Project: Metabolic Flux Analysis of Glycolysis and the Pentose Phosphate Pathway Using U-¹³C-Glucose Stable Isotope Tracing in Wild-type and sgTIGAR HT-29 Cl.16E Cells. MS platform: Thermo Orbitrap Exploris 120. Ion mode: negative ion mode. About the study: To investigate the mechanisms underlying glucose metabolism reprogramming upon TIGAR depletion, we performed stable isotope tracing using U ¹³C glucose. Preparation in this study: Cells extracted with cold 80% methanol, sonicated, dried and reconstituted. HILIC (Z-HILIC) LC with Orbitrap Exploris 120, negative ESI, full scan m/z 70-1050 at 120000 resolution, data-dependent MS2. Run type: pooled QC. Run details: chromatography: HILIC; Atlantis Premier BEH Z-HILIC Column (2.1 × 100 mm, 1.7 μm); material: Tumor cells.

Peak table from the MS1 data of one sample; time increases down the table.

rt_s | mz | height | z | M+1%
165 | 168.9894 | 4.0e5 | - | -
165 | 134.8947 | 3.6e5 | - | -
165 | 143.9915 | 3.4e5 | - | -
165 | 128.0354 | 3.9e5 | - | -
165 | 85.0043 | 3.5e5 | - | -
165 | 206.0024 | 3.5e5 | 1 | 6
166 | 230.0468 | 1.4e6 | - | -
166 | 233.0214 | 1.3e6 | 1 | 5
166 | 319.0768 | 6.1e5 | 1 | 12
166 | 86.0247 | 2.5e5 | - | -
166 | 272.1252 | 2.2e5 | 1 | 16
166 | 476.0561 | 1.9e5 | - | -
166 | 100.0404 | 1.9e5 | - | -
166 | 394.0530 | 2.3e5 | - | -
166 | 89.0244 | 7.3e5 | - | -
166 | 194.9058 | 2.0e5 | - | -
167 | 85.0043 | 3.5e5 | - | -
167 | 151.0612 | 2.1e5 | - | -
167 | 201.0255 | 1.0e6 | - | -
167 | 182.0129 | 3.8e5 | - | -
167 | 143.9915 | 3.5e5 | - | -
168 | 134.0472 | 1.9e5 | - | -
168 | 174.0019 | 4.2e5 | - | -
168 | 171.9469 | 1.2e6 | 1 | 3
168 | 171.0273 | 6.4e5 | - | -
168 | 260.0574 | 3.2e5 | 1 | 13
169 | 188.0452 | 8.0e5 | - | -
169 | 80.9168 | 4.5e5 | - | -
169 | 187.0492 | 1.9e5 | - | -
169 | 87.0087 | 4.7e5 | - | -
169 | 134.0473 | 2.8e5 | - | -
169 | 187.0361 | 3.3e5 | - | -
169 | 395.0547 | 2.7e5 | - | -
169 | 322.0884 | 2.1e5 | - | -
169 | 114.0561 | 2.0e5 | - | -
170 | 80.9168 | 1.2e6 | - | -
170 | 78.9189 | 1.1e6 | - | -
170 | 202.0414 | 3.6e5 | - | -
170 | 146.9831 | 3.0e5 | - | -
170 | 243.9681 | 1.1e6 | 1 | 7
170 | 164.0717 | 4.2e5 | - | -
170 | 318.0287 | 1.7e6 | - | -
170 | 115.0207 | 1.1e6 | - | -
170 | 173.9626 | 6.0e5 | - | -
170 | 281.0990 | 5.4e5 | - | -
170 | 317.1242 | 4.5e5 | - | -
170 | 322.0771 | 2.1e5 | - | -
170 | 320.0116 | 2.1e5 | - | -
170 | 171.0275 | 1.1e6 | 1 | 8
170 | 300.0276 | 6.5e5 | - | -
170 | 298.0296 | 5.6e5 | - | -
170 | 445.1999 | 3.0e5 | - | -
170 | 278.0591 | 2.9e5 | - | -
170 | 165.8944 | 2.7e5 | - | -
170 | 425.0653 | 2.7e5 | - | -
171 | 202.0788 | 1.9e6 | - | -
171 | 300.1065 | 8.7e5 | - | -
171 | 87.0088 | 8.4e5 | - | -
171 | 203.0866 | 8.3e5 | - | -
171 | 524.1337 | 2.9e5 | - | -
171 | 168.9894 | 4.9e5 | - | -
171 | 442.1307 | 4.8e5 | - | -
171 | 112.0517 | 4.2e5 | - | -
171 | 219.1005 | 3.6e5 | - | -
171 | 114.0244 | 3.3e5 | - | -
171 | 240.0854 | 2.4e5 | - | -
171 | 225.0928 | 2.1e5 | - | -
171 | 71.0139 | 1.2e6 | - | -
171 | 315.1246 | 8.6e5 | - | -
171 | 226.0892 | 7.6e5 | - | -
171 | 276.0620 | 7.5e5 | 1 | 11
171 | 244.0997 | 3.2e5 | - | -
171 | 412.1201 | 3.2e5 | - | -
171 | 481.1779 | 3.0e5 | - | -
171 | 544.1737 | 3.0e5 | - | -
171 | 288.0896 | 2.4e5 | - | -
171 | 371.1435 | 1.9e5 | - | -
172 | 146.9660 | 1.7e6 | - | -
172 | 112.9856 | 4.3e5 | - | -
172 | 92.0345 | 3.5e5 | - | -
172 | 313.0519 | 2.4e5 | - | -
172 | 352.0989 | 2.4e5 | - | -
172 | 319.0324 | 2.2e5 | - | -
172 | 275.0497 | 2.2e5 | - | -
172 | 291.0572 | 2.0e5 | - | -
172 | 221.0123 | 1.0e6 | - | -
172 | 190.0721 | 6.6e5 | - | -
172 | 146.0459 | 3.8e5 | - | -
172 | 346.0909 | 2.8e5 | - | -
172 | 277.0242 | 2.3e5 | - | -
172 | 99.9258 | 2.6e5 | - | -
172 | 276.0773 | 2.0e5 | - | -
173 | 174.0020 | 1.0e6 | - | -
173 | 277.0737 | 7.7e5 | 1 | 12
173 | 86.0247 | 5.3e5 | - | -
173 | 168.9894 | 4.0e5 | - | -
173 | 85.0044 | 3.7e5 | - | -
173 | 130.0510 | 1.2e6 | 1 | 5
173 | 247.0136 | 2.8e5 | - | -
173 | 172.9471 | 2.1e5 | - | -
